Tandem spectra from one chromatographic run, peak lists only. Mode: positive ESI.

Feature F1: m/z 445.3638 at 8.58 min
m/z           height (%)
---------------------------
109.1043      39
111.0975      28
133.0773      28
163.0779      43
165.0908      100
167.0486      28
167.0690      42
171.1036      28
185.1314      37
189.1224      26
190.1256      27
219.1372      27
236.0828      35
240.2108      27
289.2871      32
315.1004      37
385.3544      28
390.1743      28
427.3187      45
427.3549      92
428.3525      46
443.3320      68

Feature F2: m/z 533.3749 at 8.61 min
m/z           height (%)
---------------------------
137.0895      16
151.0814      14
157.1240      28
163.1096      19
177.1244      16
241.2211      17
248.1677      19
250.1634      14
281.1255      18
293.2063      12
295.2259      21
321.2101      19
325.1906      17
335.2446      12
460.3791      13
496.3902      13
502.4153      17
530.3533      14
531.2267      19
531.3541      13
531.4088      31
533.3675      100

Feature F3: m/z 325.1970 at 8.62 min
m/z           height (%)
---------------------------
163.0977      5
256.2131      5
256.2530      3
269.1186      4
284.2937      5
305.2796      2
307.1989      3
307.3074      4
323.2611      4
325.1984      100

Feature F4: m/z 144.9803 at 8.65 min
m/z           height (%)
---------------------------
121.9617      100
144.9768      38

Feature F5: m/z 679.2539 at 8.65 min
m/z           height (%)
---------------------------
173.1153      13
213.1875      10
222.1513      14
279.1256      11
279.3130      13
293.1750      10
324.3005      13
337.1056      85
338.0811      21
338.1100      46
361.1540      15
365.0489      10
365.1354      100
366.1320      40
366.2977      10
367.1321      19
508.3002      13
675.5012      20
676.5077      43
677.3530      11
677.4011      12
677.4836      32

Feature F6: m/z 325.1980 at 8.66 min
m/z           height (%)
---------------------------
90.9570       6
97.0989       5
113.1356      5
125.1396      5
137.0029      4
149.0501      4
208.1395      5
218.1964      9
226.1423      5
241.2171      8
252.2053      3
263.2260      5
268.1432      2
269.1242      4
270.1235      5
283.2458      5
303.2867      4
308.2605      6
323.1852      3
323.2300      6
323.2601      3
325.1974      100

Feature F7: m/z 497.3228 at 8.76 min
m/z           height (%)
---------------------------
104.0756      51
110.1029      70
155.1133      64
179.0925      42
195.1831      49
213.1475      83
239.1937      100
242.1352      52
242.2015      53
251.2102      60
261.2232      55
323.2476      41
323.2886      91
330.2685      40
423.3859      44
453.3233      40
479.3672      61
480.3570      43
480.4319      52
494.2344      58
494.4489      56
495.2713      40

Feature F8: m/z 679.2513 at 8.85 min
m/z           height (%)
---------------------------
111.0753      8
159.1181      10
161.0819      7
228.1757      10
251.0297      7
251.0992      10
274.1706      8
305.2337      10
337.0596      9
337.1067      54
338.1147      25
352.2980      8
365.0820      14
365.1360      100
366.1302      22
383.1485      9
439.1996      7
495.2731      9
607.3843      8
663.4247      8
676.5079      24
677.5077      27

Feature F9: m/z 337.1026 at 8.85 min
m/z           height (%)
---------------------------
93.0755       2
149.1236      2
163.1390      1
193.0860      2
196.9496      1
203.1789      2
240.2374      1
254.1500      1
260.1882      1
267.1702      2
282.2694      4
319.2424      1
319.2998      2
321.3061      2
335.1312      2
335.1844      1
335.2226      3
337.1015      100

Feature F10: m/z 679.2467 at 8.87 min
m/z           height (%)
---------------------------
163.1391      7
195.1014      7
224.1936      6
273.1820      6
297.2310      6
337.1042      62
337.2549      5
338.1042      21
365.0316      10
365.1334      100
365.2672      6
366.1317      20
439.2094      6
443.3181      5
495.2556      11
551.3171      12
663.3519      6
663.4613      11
675.5217      6
676.5170      17
677.4249      7
677.5141      10

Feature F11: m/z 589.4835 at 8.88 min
m/z           height (%)
---------------------------
109.1048      100
124.0953      46
163.1022      57
185.1154      62
185.1364      67
187.0936      48
192.1426      78
195.1145      50
210.1469      54
215.1744      46
219.1461      47
235.1831      96
251.2067      46
261.2206      86
301.2005      58
305.2420      58
307.1841      67
321.2284      55
335.2492      73
411.3688      56
426.2888      51
571.4993      64

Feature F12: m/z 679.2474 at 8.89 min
m/z           height (%)
---------------------------
107.0853      7
195.0929      7
287.1916      9
307.1011      7
323.2286      7
336.2467      6
337.0961      48
338.0829      7
338.1137      8
365.0665      14
365.1387      100
366.1322      19
366.2965      9
379.2916      8
383.1191      8
399.2278      7
439.1786      9
495.2079      7
659.4753      7
664.4600      9
676.5479      10
677.4169      9

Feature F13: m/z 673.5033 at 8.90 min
m/z           height (%)
---------------------------
95.0880       5
204.1136      4
213.1171      4
227.1215      5
247.1554      4
267.1685      6
293.8400      5
335.2219      8
336.2156      5
338.0921      4
340.2811      4
349.2222      5
387.2059      4
392.2522      4
431.1973      4
432.2723      4
477.3954      4
545.3800      5
573.3401      4
671.4181      6
671.4830      19
673.4966      100

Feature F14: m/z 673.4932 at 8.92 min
m/z           height (%)
---------------------------
141.0852      8
183.1299      6
201.0963      5
261.1173      6
283.2719      5
299.2134      7
309.2251      5
326.1426      6
335.2162      10
336.2269      5
369.2457      5
441.4305      6
519.2930      5
543.3659      9
573.3947      5
589.4634      5
613.4799      6
656.5095      6
670.4209      6
671.3600      6
671.4796      28
673.4946      100

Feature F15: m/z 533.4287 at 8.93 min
m/z           height (%)
---------------------------
91.0567       63
97.0616       62
99.0791       41
149.1290      71
225.2270      40
235.2052      41
243.1883      33
252.1688      46
262.2439      53
267.1614      39
277.2128      63
280.2458      41
281.1722      33
323.2952      57
325.1833      49
349.1691      42
516.3536      34
516.4230      39
517.4865      56
531.2623      57
531.3174      36
531.4066      100

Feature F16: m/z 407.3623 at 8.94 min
m/z           height (%)
---------------------------
97.0933       47
107.0809      31
109.1041      34
112.1219      51
145.0871      40
161.1344      41
187.1514      63
191.1774      64
203.1684      64
204.1703      69
217.1839      100
235.1463      36
256.2201      45
258.1894      36
269.0950      51
297.2300      42
337.1020      35
337.2502      38
389.3295      44
391.2475      36
405.3281      40
405.4021      34

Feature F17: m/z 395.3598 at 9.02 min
m/z           height (%)
---------------------------
91.0719       65
95.0883       62
111.1123      64
135.1226      67
147.1164      45
154.1085      45
159.1191      71
193.1943      70
195.1087      47
195.1389      48
202.1682      45
227.0910      46
250.2080      46
275.2774      100
277.3006      49
296.7182      40
297.2593      47
299.2751      44
334.3044      42
337.0955      68
379.4290      47
393.3006      73

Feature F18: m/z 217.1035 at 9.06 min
m/z           height (%)
---------------------------
185.1053      100
198.1830      91

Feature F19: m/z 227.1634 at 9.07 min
m/z           height (%)
---------------------------
109.0977      59
120.0612      27
121.1006      100
123.0807      45
127.0786      72
127.1116      69
141.0825      40
147.8665      10
148.0762      42
169.1156      56
173.1232      37
200.9764      47
209.1151      59
209.1508      95

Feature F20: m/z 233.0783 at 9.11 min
m/z           height (%)
---------------------------
175.0949      4
233.0775      100

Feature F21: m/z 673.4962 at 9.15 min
m/z           height (%)
---------------------------
227.1382      6
230.0277      6
233.1468      7
277.1920      7
333.2278      7
335.1738      10
335.2187      11
354.1457      7
411.3540      7
433.2816      14
533.3499      7
533.3902      6
534.3583      8
585.3016      7
585.4083      41
586.4019      22
587.4135      7
615.4868      8
655.4454      7
655.5008      15
671.4882      18
673.4960      100

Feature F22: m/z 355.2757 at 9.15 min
m/z           height (%)
---------------------------
101.0584      14
115.0207      2
118.0900      18
148.0556      10
164.1241      8
222.0606      12
228.1756      8
278.2062      8
279.2387      18
280.1447      5
337.2639      10
353.2662      8
353.3094      12
353.3430      8
355.2782      100

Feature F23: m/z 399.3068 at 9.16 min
m/z           height (%)
---------------------------
190.1287      11
260.1711      10
267.3108      11
275.0549      15
299.1632      9
299.2697      8
301.2122      6
343.1899      15
379.3318      15
381.4229      2
383.3690      4
385.3394      11
397.3046      5
397.3372      8
399.3056      100

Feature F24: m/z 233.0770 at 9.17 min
m/z           height (%)
---------------------------
233.0450      33
233.0782      100

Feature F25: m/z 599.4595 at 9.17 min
m/z           height (%)
---------------------------
183.1043      5
203.1394      6
207.1696      5
215.1233      7
217.1521      6
231.0865      6
248.2004      5
261.1101      7
261.1959      7
279.2262      8
309.2476      5
317.1628      17
318.1691      6
319.2211      16
321.1857      5
345.1900      7
411.3611      59
412.3594      14
468.3545      5
581.5309      5
597.4551      10
599.4573      100

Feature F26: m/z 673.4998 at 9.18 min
m/z           height (%)
---------------------------
105.0460      10
113.0604      12
148.1120      8
211.0590      10
303.1606      8
309.2420      11
313.2491      9
333.1980      8
335.2111      10
388.2533      9
390.3802      9
452.2688      9
543.3952      9
585.3813      42
585.4164      34
586.3895      12
586.4281      18
655.4262      8
655.4902      12
671.3856      14
671.4592      9
673.4951      100

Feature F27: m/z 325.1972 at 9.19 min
m/z           height (%)
---------------------------
109.1047      4
252.1924      5
265.1010      7
269.0823      3
309.2076      5
325.1961      100

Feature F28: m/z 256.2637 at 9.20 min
m/z           height (%)
---------------------------
149.0543      39
163.0644      33
237.1386      40
237.1872      16
239.1500      100

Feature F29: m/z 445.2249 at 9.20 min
m/z           height (%)
---------------------------
97.1020       16
101.0675      15
113.1294      12
124.0922      13
132.0989      21
167.0640      11
177.0873      17
181.0595      10
203.1411      14
207.1695      19
259.0430      26
315.0692      10
315.1125      10
356.1140      11
371.1671      14
389.1840      12
425.3826      15
425.4383      6
427.4172      9
443.3154      18
443.3434      32
445.2283      100

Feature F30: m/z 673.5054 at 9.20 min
m/z           height (%)
---------------------------
84.0583       21
199.1165      19
205.1994      27
226.0743      37
230.1400      23
329.2046      27
337.0995      27
365.2398      23
374.0925      19
391.2433      32
405.2288      22
487.3573      21
501.4437      23
518.4224      26
544.4069      22
585.3914      34
586.4096      19
613.3581      30
655.5284      19
671.4306      36
671.4943      84
673.5025      100

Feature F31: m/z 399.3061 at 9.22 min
m/z           height (%)
---------------------------
107.0894      10
160.1176      12
167.1474      9
179.1803      16
199.0573      13
289.2830      14
337.1172      7
343.2586      10
381.3757      10
397.3607      9
397.3864      8
399.3040      100

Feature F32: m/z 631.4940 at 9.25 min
m/z           height (%)
---------------------------
172.1193      9
179.1361      9
180.1386      8
321.1847      7
321.2761      16
337.0971      10
337.2550      8
337.2735      7
338.1400      13
347.2077      11
353.2758      10
374.2362      7
375.2340      7
447.2383      10
487.2707      9
615.3481      8
615.3771      8
615.4332      11
615.5174      9
629.4389      14
629.4761      34
631.4846      100

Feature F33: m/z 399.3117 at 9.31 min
m/z           height (%)
---------------------------
184.1219      26
200.1168      100
281.2769      50
299.1103      84
299.1521      41
337.1025      56
338.3351      43
339.3362      51
343.1418      73
361.2099      84
384.1792      61
397.3349      47

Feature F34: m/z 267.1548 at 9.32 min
m/z           height (%)
---------------------------
109.1056      6
155.0854      5
210.1241      4
221.1204      4
247.2396      3
249.1254      6
267.1539      100

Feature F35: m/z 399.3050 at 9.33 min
m/z           height (%)
---------------------------
125.1278      15
133.0988      6
199.0695      11
251.1934      13
262.1093      8
282.2303      11
337.0929      20
338.1109      13
340.3041      14
397.3016      14
397.3446      14
397.4179      5
399.3048      100

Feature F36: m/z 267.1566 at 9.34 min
m/z           height (%)
---------------------------
98.9815       4
115.9830      5
202.9864      2
213.1144      7
249.1355      9
250.1389      3
263.0608      3
267.1548      100

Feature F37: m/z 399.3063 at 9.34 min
m/z           height (%)
---------------------------
105.0312      10
299.1567      12
309.7790      5
355.1909      15
365.2688      14
381.1498      19
383.1400      15
397.2861      15
397.3272      13
399.3030      100

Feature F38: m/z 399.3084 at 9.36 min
m/z           height (%)
---------------------------
88.1053       17
136.1167      14
152.1463      13
189.1141      14
199.0577      8
207.1304      12
262.2530      7
323.3232      9
337.1059      6
397.3436      34
397.4144      5
399.3039      100

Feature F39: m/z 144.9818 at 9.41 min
m/z           height (%)
---------------------------
100.0749      15
103.9485      15
121.9414      5
121.9653      70
144.9808      100

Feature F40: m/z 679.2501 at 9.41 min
m/z           height (%)
---------------------------
83.0574       3
124.0930      3
170.0991      4
337.0534      5
337.1057      55
338.1064      9
364.9922      4
365.1335      100
365.2126      3
366.1081      14
366.1411      21
367.1439      7
431.2755      3
434.2794      3
661.5398      3
672.3199      3
675.5304      6
676.4751      3
676.5191      5
677.4188      3
677.4681      4
677.5403      9

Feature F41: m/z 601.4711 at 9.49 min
m/z           height (%)
---------------------------
183.1441      3
215.1213      2
233.1662      3
261.1142      3
283.2632      3
285.2102      3
303.1775      3
318.2189      2
319.2215      23
320.2291      4
321.2008      5
323.3064      3
365.1050      3
365.1339      9
367.1088      2
389.2345      2
413.3712      4
563.3368      3
581.3995      3
598.4901      2
599.4729      12
601.4727      100

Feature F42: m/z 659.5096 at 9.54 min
m/z           height (%)
---------------------------
177.0987      22
195.1391      14
196.1412      17
259.1439      16
283.9417      14
319.1839      20
321.2373      21
337.2735      19
365.0942      25
374.0912      18
375.3345      15
405.2263      15
421.2246      16
437.8762      22
439.1548      15
600.3921      20
600.4584      18
615.9072      23
623.4689      17
640.2849      21
657.4601      67
657.5084      100

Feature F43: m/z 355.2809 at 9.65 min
m/z           height (%)
---------------------------
243.1675      4
287.0068      6
290.7149      2
311.1617      5
337.2839      3
341.2273      3
353.3597      5
355.2831      100

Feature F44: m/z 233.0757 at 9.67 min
m/z           height (%)
---------------------------
122.0951      3
178.0842      5
217.1719      5
233.0751      100

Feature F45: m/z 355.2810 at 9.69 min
m/z           height (%)
---------------------------
296.2957      49
297.1590      60
337.2437      100
353.2707      83

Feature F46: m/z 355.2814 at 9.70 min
m/z           height (%)
---------------------------
94.0695       7
168.0795      13
197.0835      10
233.0032      5
286.0334      7
297.1821      10
337.1861      18
353.2747      8
355.2762      100

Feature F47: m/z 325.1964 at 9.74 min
m/z           height (%)
---------------------------
95.0443       20
139.9841      11
182.9227      10
183.0755      10
211.8739      8
213.1168      13
269.1362      11
281.0689      14
296.8836      5
307.1741      13
323.1808      8
325.1961      100

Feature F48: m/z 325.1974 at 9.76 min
m/z           height (%)
---------------------------
188.0301      11
256.2452      7
271.1858      12
283.1189      7
308.0618      5
308.1283      11
325.1998      100

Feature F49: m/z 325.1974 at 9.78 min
m/z           height (%)
---------------------------
127.1037      100
207.1368      62
247.2793      36
262.8808      87
265.1869      68
281.0575      75
309.1933      79
323.1210      57

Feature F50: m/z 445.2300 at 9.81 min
m/z           height (%)
---------------------------
105.0242      10
149.0502      9
163.0521      17
199.1145      12
233.0682      12
259.0116      8
259.0324      11
259.1150      12
261.1045      10
287.2000      11
289.1190      17
301.2092      17
316.0881      11
333.0993      12
383.2186      13
389.1292      17
389.1690      27
427.2983      10
440.1941      7
443.1581      10
443.2627      13
443.3291      100

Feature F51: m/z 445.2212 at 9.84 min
m/z           height (%)
---------------------------
82.9896       14
97.0924       13
112.0471      4
132.0914      9
157.1651      5
178.1930      4
210.1611      11
233.0595      8
259.0360      12
277.0365      8
315.0746      15
315.0961      8
316.1192      15
337.0956      14
381.2788      6
383.4116      11
443.1044      11
443.3415      46
445.2272      100

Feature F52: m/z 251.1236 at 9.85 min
m/z           height (%)
---------------------------
235.2008      19
251.1219      100

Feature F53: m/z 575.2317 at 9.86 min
m/z           height (%)
---------------------------
109.0906      12
151.0958      21
261.1054      18
262.0748      16
262.1066      18
308.2271      10
321.1741      14
321.2905      18
333.2455      15
337.0498      27
337.1006      100
338.0510      18
338.0997      18
350.3294      18
353.2558      12
365.1373      79
439.0236      12
468.9528      13
513.3505      12
514.3611      12
537.2432      12
573.4442      15

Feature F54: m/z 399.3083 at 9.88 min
m/z           height (%)
---------------------------
208.0924      8
241.2222      12
263.1322      14
339.1029      9
353.2227      9
383.3194      12
396.7042      4
397.3056      17
397.3454      11
399.3058      100

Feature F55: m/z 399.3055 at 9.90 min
m/z           height (%)
---------------------------
191.0658      8
199.0727      8
214.2239      6
261.0960      8
337.0974      12
339.1422      7
341.2048      6
381.2531      9
399.3087      100

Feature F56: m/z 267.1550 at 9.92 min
m/z           height (%)
---------------------------
249.1516      10
265.1757      4
265.2009      3
265.2840      3
265.3344      3
267.1529      100

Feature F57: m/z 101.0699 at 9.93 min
m/z           height (%)
---------------------------
101.0364      14
101.0716      100
101.1287      1

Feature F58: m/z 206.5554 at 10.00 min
m/z           height (%)
---------------------------
84.9598       25
95.0875       16
105.0312      100
106.0405      20
122.0897      19
125.9764      31
143.9859      35
158.9257      25
162.0048      81
164.0810      23
165.1049      23
165.9500      17
183.9706      21
183.9963      25
185.0260      16
189.1122      21
190.1165      29
193.9614      15
194.9083      25
197.0079      36
201.0185      12
202.2187      12

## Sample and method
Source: Homo sapiens
Acquired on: maXis
Preparation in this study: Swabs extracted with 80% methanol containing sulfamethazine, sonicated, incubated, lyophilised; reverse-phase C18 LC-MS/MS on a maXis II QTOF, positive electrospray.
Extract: 80% methanol
Material: skin swab
Clinical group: deceased
Method: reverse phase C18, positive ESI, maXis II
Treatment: decomposition of donor body outdoors
Dataset: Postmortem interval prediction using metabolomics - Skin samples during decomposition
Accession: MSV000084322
